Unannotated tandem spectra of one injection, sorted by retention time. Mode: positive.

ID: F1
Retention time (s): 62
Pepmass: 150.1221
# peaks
(66.948;13)|(93.071;12)|(104.011;14)|(107.084;17)|(118.059;6)|(120.078;13)|(121.088;16)|(134.096;68)
(135.105;100)|(136.107;24)|(136.986;9)|(138.964;7)

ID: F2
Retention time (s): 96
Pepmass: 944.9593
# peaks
(295.121;43)|(480.977;100)|(574.813;72)|(635.762;48)|(791.711;91)|(836.733;72)

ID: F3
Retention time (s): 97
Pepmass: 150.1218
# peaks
(92.898;9)|(94.064;7)|(106.065;8)|(118.067;9)|(120.083;26)|(121.086;17)|(122.018;7)|(122.095;7)
(134.095;34)|(134.118;9)|(135.105;100)|(136.108;24)|(136.909;6)|(136.972;10)

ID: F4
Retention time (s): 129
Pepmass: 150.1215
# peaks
(105.051;10)|(106.065;10)|(116.930;10)|(119.071;7)|(120.081;16)|(121.081;10)|(134.097;46)|(134.949;9)
(135.104;100)|(136.109;9)|(137.103;9)

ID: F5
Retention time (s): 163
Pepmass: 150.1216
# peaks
(84.967;10)|(98.971;6)|(106.065;10)|(107.074;5)|(108.075;7)|(116.926;6)|(117.066;7)|(120.080;36)
(121.081;7)|(121.899;6)|(128.147;5)|(132.079;7)|(134.096;88)|(135.103;100)|(135.150;3)|(136.105;24)
(136.142;4)|(136.993;3)|(148.109;9)|(150.126;11)

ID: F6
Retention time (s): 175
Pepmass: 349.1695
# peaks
(95.045;80)|(104.113;100)|(109.024;61)|(110.139;32)|(126.981;49)|(127.075;70)|(133.062;74)|(134.102;59)
(136.063;93)|(138.987;80)|(139.032;62)|(141.057;79)|(168.956;54)|(175.912;42)|(176.946;65)|(179.030;87)
(185.082;59)|(201.031;57)|(202.046;66)|(203.040;50)|(211.035;51)|(235.014;51)|(250.132;83)|(271.032;67)
(288.087;50)|(312.985;37)|(320.839;42)|(335.891;29)

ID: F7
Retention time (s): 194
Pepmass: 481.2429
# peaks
(97.025;72)|(124.049;74)|(168.108;68)|(179.998;69)|(187.100;77)|(196.129;80)|(216.136;77)|(219.048;86)
(225.051;72)|(229.057;69)|(241.041;70)|(251.127;92)|(255.085;70)|(270.060;86)|(275.041;100)|(277.154;66)
(287.044;65)|(289.091;85)|(299.917;97)|(322.967;65)|(323.167;91)|(339.009;80)|(377.160;84)|(385.950;78)
(388.864;70)|(403.200;72)|(448.500;85)|(479.250;73)

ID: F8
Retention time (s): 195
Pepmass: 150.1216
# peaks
(91.054;11)|(93.068;8)|(95.072;6)|(98.975;6)|(99.969;5)|(105.055;5)|(106.065;7)|(107.074;7)
(115.051;6)|(118.065;9)|(119.071;10)|(120.082;17)|(121.084;7)|(134.096;66)|(134.942;7)|(135.069;7)
(135.104;100)|(135.836;3)|(136.109;15)|(137.170;3)|(148.107;3)

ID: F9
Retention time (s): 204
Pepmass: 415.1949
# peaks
(104.106;5)|(110.083;6)|(116.069;5)|(118.084;5)|(131.068;5)|(135.118;6)|(151.125;5)|(179.110;6)
(201.088;5)|(203.182;6)|(213.122;5)|(217.091;6)|(219.098;100)|(220.101;17)|(221.088;5)|(222.087;5)
(237.107;15)|(238.122;5)|(250.122;7)|(254.037;5)|(259.042;6)|(262.074;5)|(262.997;5)|(280.047;5)
(301.049;6)|(322.213;5)|(353.215;5)|(386.897;5)

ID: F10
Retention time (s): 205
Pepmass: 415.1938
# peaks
(115.019;9)|(116.033;9)|(149.135;8)|(162.082;11)|(186.898;9)|(189.013;10)|(193.026;9)|(198.127;10)
(205.906;8)|(206.129;8)|(209.045;8)|(213.049;8)|(219.099;100)|(220.100;11)|(221.103;8)|(237.110;17)
(241.100;8)|(243.026;8)|(258.924;14)|(264.156;8)|(277.035;8)|(280.994;9)|(286.000;10)|(295.030;8)
(301.070;9)|(327.169;10)|(369.149;9)|(413.193;10)

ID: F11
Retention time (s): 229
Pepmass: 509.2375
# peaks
(123.040;52)|(143.048;53)|(154.986;52)|(177.115;62)|(211.072;61)|(251.128;60)|(261.115;51)|(265.078;56)
(271.081;59)|(276.154;60)|(287.966;63)|(319.077;61)|(321.133;50)|(331.065;60)|(351.042;66)|(354.095;68)
(358.034;50)|(372.130;53)|(394.149;50)|(411.241;57)|(419.238;53)|(437.228;75)|(440.866;54)|(447.169;50)
(467.185;100)|(481.156;52)|(503.883;58)|(507.198;69)

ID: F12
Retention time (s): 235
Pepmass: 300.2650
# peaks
(123.115;20)|(128.080;17)|(131.088;17)|(140.141;100)|(142.047;22)|(161.068;21)|(172.940;18)|(187.067;24)
(191.150;19)|(192.073;18)|(198.896;16)|(199.061;18)|(202.032;20)|(203.139;17)|(204.933;18)|(207.041;18)
(207.147;18)|(209.149;19)|(210.067;18)|(211.058;17)|(225.057;20)|(229.126;18)|(232.040;17)|(236.162;21)
(245.074;17)|(263.737;22)|(277.038;18)|(298.221;17)

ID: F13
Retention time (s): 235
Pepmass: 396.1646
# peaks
(95.092;36)|(120.935;31)|(122.106;34)|(133.062;27)|(133.097;34)|(135.115;38)|(136.062;43)|(143.050;25)
(151.079;31)|(157.014;28)|(174.077;27)|(187.089;26)|(191.037;31)|(191.101;26)|(192.035;30)|(206.972;27)
(221.035;25)|(223.090;25)|(223.141;40)|(249.107;24)|(264.124;30)|(264.956;28)|(265.102;31)|(283.026;29)
(297.064;25)|(323.150;25)|(339.072;25)|(360.207;100)

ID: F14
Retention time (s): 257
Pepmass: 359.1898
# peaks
(96.057;17)|(111.045;20)|(123.038;19)|(124.999;21)|(125.098;17)|(140.116;22)|(141.050;17)|(146.108;23)
(147.118;18)|(149.019;21)|(154.132;21)|(163.036;18)|(167.034;16)|(177.084;100)|(178.092;31)|(179.006;21)
(188.917;18)|(191.081;19)|(191.142;20)|(192.087;22)|(195.987;20)|(197.971;16)|(207.098;19)|(223.924;19)
(245.087;17)|(253.911;22)|(260.126;22)|(307.084;18)

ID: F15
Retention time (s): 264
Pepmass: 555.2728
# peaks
(97.068;4)|(104.106;5)|(162.109;4)|(171.117;5)|(175.071;4)|(184.071;5)|(188.982;4)|(229.122;20)
(251.099;4)|(251.130;4)|(261.096;5)|(261.977;4)|(271.124;4)|(284.135;5)|(287.098;4)|(288.922;5)
(289.098;4)|(289.140;100)|(290.102;4)|(290.144;13)|(291.143;8)|(292.063;4)|(293.118;4)|(325.159;4)
(355.046;5)|(377.121;4)|(430.184;4)|(452.191;4)

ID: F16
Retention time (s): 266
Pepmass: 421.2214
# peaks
(53.988;10)|(112.081;9)|(125.062;10)|(135.078;10)|(139.074;10)|(147.113;10)|(165.042;10)|(177.088;100)
(178.087;14)|(180.035;10)|(193.012;10)|(200.014;12)|(203.117;9)|(207.097;43)|(223.052;12)|(234.111;11)
(235.133;12)|(242.926;12)|(243.094;12)|(246.141;9)|(253.139;16)|(283.154;17)|(300.990;12)|(305.138;15)
(319.841;9)|(333.195;10)|(349.098;10)|(380.138;10)

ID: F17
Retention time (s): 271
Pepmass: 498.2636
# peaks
(97.029;13)|(98.987;13)|(103.071;16)|(104.107;64)|(105.112;12)|(125.100;12)|(133.058;12)|(184.073;100)
(201.043;12)|(239.083;11)|(258.102;14)|(259.106;17)|(261.061;13)|(261.138;15)|(266.117;14)|(275.024;14)
(287.078;14)|(297.211;18)|(302.190;15)|(311.923;12)|(333.136;12)|(350.174;12)|(374.976;12)|(408.119;12)
(425.213;16)|(431.221;13)|(438.238;12)|(480.261;13)

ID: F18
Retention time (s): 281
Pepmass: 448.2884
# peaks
(95.088;17)|(133.100;22)|(147.120;17)|(158.078;50)|(159.115;23)|(166.087;19)|(171.118;17)|(175.153;22)
(197.131;18)|(209.131;37)|(211.149;28)|(213.161;21)|(225.163;37)|(227.141;29)|(227.174;31)|(229.143;19)
(241.197;25)|(296.244;18)|(305.135;21)|(309.259;23)|(319.238;29)|(320.250;27)|(337.251;59)|(338.254;26)
(369.661;17)|(412.280;100)|(413.284;23)|(415.219;19)

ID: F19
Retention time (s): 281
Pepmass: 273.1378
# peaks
(105.068;25)|(107.085;44)|(113.987;38)|(180.102;26)|(206.111;42)|(213.127;46)|(222.137;54)|(229.159;27)
(232.107;29)|(235.122;27)|(244.131;100)|(253.134;44)|(255.130;23)

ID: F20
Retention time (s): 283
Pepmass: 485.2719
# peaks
(105.067;16)|(105.108;15)|(109.027;15)|(129.052;16)|(153.052;15)|(165.083;17)|(192.068;17)|(222.090;17)
(235.130;15)|(241.168;17)|(295.204;16)|(332.214;17)|(337.253;30)|(361.087;16)|(367.118;18)|(368.885;16)
(403.029;18)|(412.287;100)|(413.292;32)|(423.708;17)|(430.292;49)|(448.305;19)|(450.083;18)|(466.278;15)
(467.775;17)|(470.275;17)|(476.284;15)|(483.253;25)

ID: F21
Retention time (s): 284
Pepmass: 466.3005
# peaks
(121.098;26)|(131.086;22)|(133.102;22)|(158.080;33)|(185.134;21)|(199.147;31)|(209.131;51)|(210.114;21)
(211.153;17)|(213.165;37)|(227.143;63)|(227.182;26)|(230.164;22)|(237.166;19)|(241.156;18)|(241.195;45)
(243.170;17)|(251.172;28)|(264.158;23)|(282.197;18)|(295.241;24)|(319.242;73)|(337.253;88)|(338.263;24)
(339.266;20)|(394.291;18)|(412.284;100)|(430.284;24)

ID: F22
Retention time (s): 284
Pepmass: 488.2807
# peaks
(105.071;46)|(116.037;45)|(119.086;40)|(123.043;35)|(170.107;36)|(199.095;42)|(220.935;40)|(221.115;38)
(251.121;36)|(275.147;37)|(291.088;36)|(295.119;38)|(299.098;39)|(305.033;38)|(316.151;36)|(331.177;38)
(333.190;37)|(344.155;36)|(383.440;47)|(388.382;35)|(405.190;38)|(410.031;35)|(413.292;41)|(415.214;37)
(431.275;40)|(444.661;47)|(470.278;100)|(486.280;49)

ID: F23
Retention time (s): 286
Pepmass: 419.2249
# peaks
(113.097;3)|(119.051;5)|(127.113;3)|(145.100;3)|(150.073;3)|(164.112;4)|(201.043;3)|(211.092;3)
(219.104;3)|(219.144;3)|(221.114;100)|(221.151;5)|(222.119;18)|(228.979;4)|(236.013;3)|(237.032;3)
(239.125;16)|(240.132;4)|(273.103;7)|(275.153;3)|(285.116;3)|(294.917;3)|(295.139;4)|(298.083;3)
(303.117;3)|(315.196;3)|(360.169;3)|(375.338;3)

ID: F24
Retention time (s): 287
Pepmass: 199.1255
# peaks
(91.051;16)|(93.070;17)|(95.051;32)|(105.065;23)|(106.072;15)|(107.048;18)|(111.045;45)|(112.050;13)
(115.056;18)|(117.068;16)|(117.957;18)|(118.966;13)|(119.089;23)|(122.069;13)|(125.059;100)|(126.062;15)
(128.058;16)|(129.069;28)|(130.075;26)|(135.081;34)|(135.117;19)|(138.067;19)|(140.960;18)|(143.081;15)
(148.091;14)|(158.967;14)|(174.971;18)|(175.973;14)

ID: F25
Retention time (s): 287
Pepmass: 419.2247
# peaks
(107.047;5)|(111.043;7)|(123.080;6)|(129.016;7)|(131.090;7)|(166.939;5)|(177.046;5)|(177.091;5)
(184.068;5)|(188.917;8)|(197.987;5)|(204.150;5)|(210.116;6)|(221.113;100)|(222.118;22)|(223.123;9)
(237.078;6)|(239.122;11)|(256.094;5)|(262.077;6)|(266.156;6)|(273.169;6)|(314.049;7)|(316.951;5)
(325.213;5)|(329.166;6)|(361.193;5)|(399.023;7)

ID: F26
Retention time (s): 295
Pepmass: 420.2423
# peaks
(96.043;8)|(107.049;10)|(123.051;8)|(125.095;9)|(126.053;37)|(138.053;100)|(139.052;9)|(140.057;9)
(144.066;23)|(158.968;16)|(163.145;10)|(168.062;8)|(169.067;14)|(181.121;14)|(184.079;9)|(186.076;17)
(193.082;8)|(194.966;9)|(197.097;8)|(204.079;7)|(225.146;7)|(228.000;9)|(235.120;8)|(249.927;9)
(287.155;8)|(313.128;8)|(326.136;8)|(371.143;8)

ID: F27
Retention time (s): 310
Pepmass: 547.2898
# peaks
(105.034;78)|(131.050;74)|(139.074;60)|(143.088;68)|(165.060;68)|(184.071;79)|(190.087;60)|(193.070;61)
(239.083;65)|(282.982;66)|(295.091;76)|(295.231;61)|(299.182;58)|(321.053;79)|(334.226;58)|(339.200;79)
(345.094;59)|(347.115;66)|(357.172;58)|(387.190;59)|(388.233;100)|(395.153;59)|(432.296;58)|(435.206;84)
(463.124;61)|(485.240;59)|(495.196;65)|(504.352;66)

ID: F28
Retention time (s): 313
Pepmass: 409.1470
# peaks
(105.069;93)|(119.083;74)|(133.064;79)|(147.081;85)|(159.116;79)|(160.111;83)|(163.142;78)|(192.142;90)
(193.093;94)|(197.123;75)|(203.105;75)|(203.179;75)|(209.070;92)|(215.125;100)|(223.031;82)|(238.108;90)
(265.215;72)|(283.217;74)|(287.172;82)|(289.112;79)|(290.099;75)|(296.155;72)|(345.263;82)|(350.121;75)
(356.894;74)|(364.179;81)|(376.218;86)|(389.205;74)

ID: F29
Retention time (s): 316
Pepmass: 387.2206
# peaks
(91.060;97)|(92.060;76)|(93.073;65)|(99.080;100)|(105.069;65)|(107.045;72)|(107.088;90)|(107.967;67)
(128.064;82)|(147.043;71)|(157.024;74)|(158.108;67)|(159.066;65)|(161.135;92)|(167.086;67)|(193.095;83)
(219.104;79)|(225.131;65)|(233.071;76)|(239.074;68)|(243.114;68)|(259.064;76)|(271.180;72)|(328.030;83)
(349.265;89)|(353.200;76)|(355.163;68)|(385.375;92)

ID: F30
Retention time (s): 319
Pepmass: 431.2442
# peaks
(104.109;68)|(120.994;65)|(148.990;66)|(162.140;77)|(163.143;100)|(169.047;89)|(182.111;65)|(203.097;85)
(230.956;85)|(236.089;77)|(237.915;70)|(241.081;76)|(245.056;76)|(248.087;86)|(248.897;81)|(250.107;66)
(251.039;85)|(256.923;84)|(257.117;69)|(260.139;93)|(269.086;68)|(269.181;66)|(295.170;65)|(311.094;76)
(314.148;65)|(317.132;70)|(373.186;85)|(373.298;68)

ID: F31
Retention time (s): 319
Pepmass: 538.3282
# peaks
(119.047;16)|(125.000;30)|(132.100;18)|(135.116;17)|(158.970;16)|(171.139;45)|(175.145;16)|(183.117;15)
(184.074;100)|(185.078;15)|(186.072;17)|(194.122;15)|(205.164;21)|(215.061;18)|(222.161;16)|(229.193;16)
(265.170;15)|(303.097;16)|(313.077;15)|(320.052;15)|(333.049;17)|(333.078;18)|(341.219;15)|(382.210;17)
(391.211;17)|(463.193;20)|(482.074;15)|(521.261;19)

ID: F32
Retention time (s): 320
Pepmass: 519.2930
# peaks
(97.027;64)|(107.049;85)|(117.066;68)|(121.063;65)|(138.133;67)|(145.076;64)|(146.983;77)|(163.110;64)
(166.046;67)|(203.111;81)|(226.951;72)|(251.024;75)|(255.178;70)|(256.894;65)|(265.112;74)|(272.019;86)
(297.095;77)|(343.089;77)|(355.287;74)|(371.244;75)|(373.167;72)|(373.236;74)|(399.135;72)|(408.204;100)
(419.169;69)|(420.249;85)|(459.239;85)|(517.345;72)

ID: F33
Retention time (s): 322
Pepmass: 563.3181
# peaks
(118.085;36)|(144.080;51)|(155.006;33)|(170.099;42)|(184.068;45)|(187.053;39)|(224.916;35)|(235.032;49)
(257.076;35)|(267.027;38)|(277.094;34)|(286.108;33)|(312.879;34)|(337.169;34)|(346.682;50)|(361.155;41)
(369.176;42)|(407.171;39)|(431.209;38)|(458.132;46)|(462.264;36)|(475.533;36)|(501.253;36)|(503.291;64)
(526.299;39)|(543.288;35)|(548.074;41)|(561.318;100)

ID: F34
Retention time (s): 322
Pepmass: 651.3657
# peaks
(155.008;77)|(158.963;74)|(171.115;83)|(175.955;77)|(183.058;100)|(184.071;99)|(223.144;69)|(293.138;95)
(314.081;69)|(336.168;68)|(366.119;94)|(368.201;78)|(374.194;82)|(376.832;83)|(391.164;89)|(401.177;71)
(407.251;74)|(419.866;74)|(420.861;69)|(459.773;69)|(467.276;77)|(471.298;72)|(483.276;71)|(501.184;86)
(515.326;74)|(546.165;80)|(590.218;74)|(637.325;99)

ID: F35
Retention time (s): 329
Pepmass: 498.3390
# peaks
(104.106;100)|(125.002;14)|(155.065;18)|(158.961;13)|(179.070;15)|(184.068;23)|(189.092;14)|(199.036;14)
(199.081;13)|(223.144;14)|(234.145;15)|(239.243;13)|(250.091;14)|(251.175;14)|(265.138;19)|(277.137;15)
(281.221;16)|(283.089;15)|(309.141;18)|(311.121;16)|(324.906;17)|(383.226;14)|(386.889;16)|(448.277;15)
(481.300;13)|(487.002;15)|(496.268;14)|(498.345;30)

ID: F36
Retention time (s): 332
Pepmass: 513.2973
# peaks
(104.107;20)|(105.106;18)|(119.088;21)|(137.059;19)|(184.072;100)|(193.076;21)|(221.189;20)|(239.178;21)
(254.072;18)|(255.168;19)|(256.116;20)|(259.096;19)|(301.146;26)|(305.127;19)|(319.956;19)|(349.176;18)
(354.224;21)|(356.182;29)|(357.195;30)|(372.011;21)|(384.079;18)|(420.037;19)|(453.297;25)|(453.353;19)
(473.101;19)|(473.270;20)|(494.313;27)|(511.304;52)

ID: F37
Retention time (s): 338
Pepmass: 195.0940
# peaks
(95.049;61)|(96.053;33)|(105.000;14)|(105.065;6)|(118.918;15)|(119.012;14)|(121.028;100)|(122.031;17)
(123.064;17)|(132.008;20)|(140.960;13)|(148.943;15)|(150.060;13)|(171.042;14)

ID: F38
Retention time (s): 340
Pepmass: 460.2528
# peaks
(72.000;11)|(95.088;9)|(107.087;14)|(108.089;8)|(117.070;10)|(119.084;100)|(120.089;12)|(128.987;10)
(129.053;8)|(133.068;16)|(135.079;40)|(135.111;8)|(136.086;8)|(143.083;17)|(145.097;13)|(158.103;9)
(158.960;8)|(195.060;10)|(212.993;12)|(213.170;11)|(235.132;9)|(249.176;8)|(280.173;9)|(293.128;8)
(335.110;8)|(360.255;13)|(431.233;9)|(440.327;10)

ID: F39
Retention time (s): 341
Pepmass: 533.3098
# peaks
(119.092;65)|(120.086;73)|(132.102;78)|(146.978;65)|(179.136;62)|(203.020;66)|(203.102;100)|(258.059;74)
(261.079;55)|(281.080;78)|(281.157;55)|(289.037;55)|(330.105;61)|(354.266;66)|(361.132;56)|(361.930;72)
(367.201;59)|(388.126;55)|(403.296;61)|(418.260;73)|(427.163;73)|(451.273;57)|(453.287;56)|(473.317;73)
(477.339;61)|(503.275;61)|(503.306;59)|(508.270;57)

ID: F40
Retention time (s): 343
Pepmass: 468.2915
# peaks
(101.953;12)|(104.106;57)|(107.088;12)|(111.083;10)|(124.118;14)|(125.000;12)|(153.091;12)|(165.095;11)
(184.073;100)|(185.072;20)|(197.106;13)|(211.113;12)|(213.127;12)|(217.085;11)|(229.120;11)|(235.130;13)
(239.114;14)|(245.146;11)|(249.072;14)|(255.120;12)|(265.154;13)|(269.125;11)|(273.097;13)|(297.222;14)
(353.859;11)|(425.155;11)|(435.185;11)|(450.287;12)

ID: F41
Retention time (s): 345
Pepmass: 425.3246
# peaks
(104.107;30)|(107.086;17)|(108.021;16)|(108.085;16)|(123.117;17)|(125.019;17)|(132.018;18)|(133.105;22)
(135.002;16)|(141.052;17)|(149.055;19)|(149.982;16)|(150.032;100)|(161.133;17)|(190.062;16)|(205.115;17)
(209.156;22)|(211.089;18)|(213.141;17)|(217.193;16)|(232.160;19)|(235.154;19)|(239.181;16)|(244.000;17)
(251.182;17)|(256.077;18)|(256.268;17)|(392.269;18)

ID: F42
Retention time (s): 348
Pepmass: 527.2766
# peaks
(56.964;15)|(98.035;15)|(104.107;41)|(107.084;14)|(109.118;14)|(121.024;17)|(128.953;14)|(182.020;16)
(184.073;38)|(189.166;17)|(221.127;15)|(269.135;18)|(279.136;14)|(339.281;15)|(342.901;17)|(352.147;14)
(359.206;15)|(367.240;14)|(384.244;15)|(387.853;15)|(397.203;20)|(467.243;100)|(468.251;22)|(469.239;15)
(469.257;17)|(481.257;17)|(516.384;18)|(525.249;21)

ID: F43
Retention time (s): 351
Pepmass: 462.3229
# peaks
(80.013;42)|(104.106;100)|(105.106;29)|(117.068;35)|(132.102;55)|(151.115;36)|(173.133;33)|(184.072;49)
(192.114;30)|(211.208;36)|(223.096;35)|(225.164;34)|(246.109;32)|(251.064;32)|(255.177;34)|(277.134;27)
(280.187;29)|(307.216;34)|(308.151;39)|(332.990;33)|(345.123;27)|(346.251;33)|(397.311;31)|(400.252;29)
(403.200;30)|(416.288;32)|(459.217;30)|(460.267;32)

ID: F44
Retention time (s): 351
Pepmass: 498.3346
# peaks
(97.995;21)|(104.107;100)|(107.088;18)|(124.993;22)|(135.115;30)|(166.072;18)|(184.072;75)|(190.067;20)
(212.204;19)|(233.150;19)|(235.126;17)|(235.160;19)|(245.146;18)|(289.213;20)|(296.898;18)|(311.089;20)
(315.800;18)|(326.307;41)|(330.091;22)|(335.201;17)|(361.173;17)|(396.863;21)|(422.229;19)|(437.340;18)
(453.292;21)|(463.209;18)|(482.326;18)|(496.292;33)

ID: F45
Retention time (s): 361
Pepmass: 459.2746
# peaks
(104.109;49)|(105.069;55)|(109.033;55)|(110.072;53)|(133.104;96)|(153.124;58)|(165.162;59)|(169.119;57)
(175.035;53)|(175.072;51)|(184.072;100)|(187.086;48)|(193.116;57)|(215.107;76)|(246.142;52)|(259.167;78)
(280.221;49)|(285.187;97)|(286.209;69)|(286.240;57)|(307.206;57)|(309.089;51)|(317.157;51)|(318.218;61)
(327.105;53)|(338.128;52)|(339.274;48)|(391.151;49)

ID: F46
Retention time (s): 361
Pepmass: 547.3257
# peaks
(101.019;64)|(118.083;58)|(157.059;64)|(183.028;59)|(184.074;59)|(185.069;67)|(189.076;61)|(191.063;73)
(205.050;71)|(219.064;71)|(227.085;63)|(241.032;61)|(250.158;65)|(292.207;59)|(309.089;84)|(324.096;100)
(345.224;82)|(385.196;66)|(391.180;78)|(406.682;70)|(425.189;80)|(429.339;67)|(479.256;61)|(481.324;59)
(486.243;59)|(489.247;63)|(505.185;60)|(534.996;76)

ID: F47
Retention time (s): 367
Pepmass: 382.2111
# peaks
(137.005;12)|(147.116;17)|(148.122;12)|(149.019;11)|(157.100;32)|(159.118;10)|(163.114;11)|(170.041;12)
(183.118;12)|(185.134;24)|(195.112;17)|(197.127;14)|(199.148;10)|(202.065;11)|(223.144;12)|(224.159;10)
(227.145;10)|(239.177;17)|(302.182;11)|(318.208;37)|(319.210;22)|(334.193;16)|(336.218;100)|(337.150;11)
(337.224;22)|(354.224;11)|(367.216;11)|(369.213;11)

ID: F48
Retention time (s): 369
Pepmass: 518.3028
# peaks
(95.086;13)|(104.105;12)|(125.002;14)|(146.980;79)|(147.987;24)|(177.033;13)|(204.042;11)|(210.082;11)
(225.102;11)|(233.094;13)|(239.237;25)|(249.987;11)|(250.141;11)|(257.251;12)|(275.860;12)|(289.152;22)
(292.999;11)|(311.262;12)|(313.272;100)|(320.258;16)|(355.088;14)|(386.223;12)|(405.165;12)|(455.265;11)
(459.247;23)|(460.253;28)|(500.280;12)|(518.310;11)

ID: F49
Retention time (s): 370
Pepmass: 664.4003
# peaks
(104.106;66)|(107.049;59)|(112.014;69)|(132.068;57)|(132.098;68)|(158.968;69)|(197.968;67)|(205.121;61)
(316.236;56)|(339.292;56)|(351.191;91)|(365.163;62)|(366.138;84)|(373.048;62)|(381.202;71)|(392.180;68)
(394.809;68)|(395.275;89)|(395.280;60)|(396.202;60)|(396.280;100)|(412.287;62)|(434.695;64)|(435.274;57)
(449.753;71)|(490.369;77)|(552.237;62)|(662.411;69)

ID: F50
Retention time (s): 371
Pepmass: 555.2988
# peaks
(177.028;7)|(233.090;26)|(234.094;3)|(251.100;3)|(289.154;100)|(290.156;14)|(291.161;2)|(307.163;9)

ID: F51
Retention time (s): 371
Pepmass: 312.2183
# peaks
(97.990;7)|(98.985;100)|(100.085;9)|(100.987;8)|(118.923;6)|(124.089;8)|(127.003;7)|(136.928;6)
(138.981;5)|(142.078;4)|(159.016;8)|(160.964;12)|(169.070;10)|(175.066;5)|(185.099;7)|(212.074;6)
(213.029;8)|(214.918;7)|(217.132;9)|(221.050;7)|(247.045;7)|(254.283;7)|(256.968;7)|(260.926;7)
(289.075;5)|(293.218;5)|(294.203;5)|(307.112;7)

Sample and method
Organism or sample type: Acropora yongei
Acquired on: maXis
This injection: material: coral tissue extract; extract: 70% methanol; method: C18 UPLC, positive ESI, maXis Q-TOF
Title: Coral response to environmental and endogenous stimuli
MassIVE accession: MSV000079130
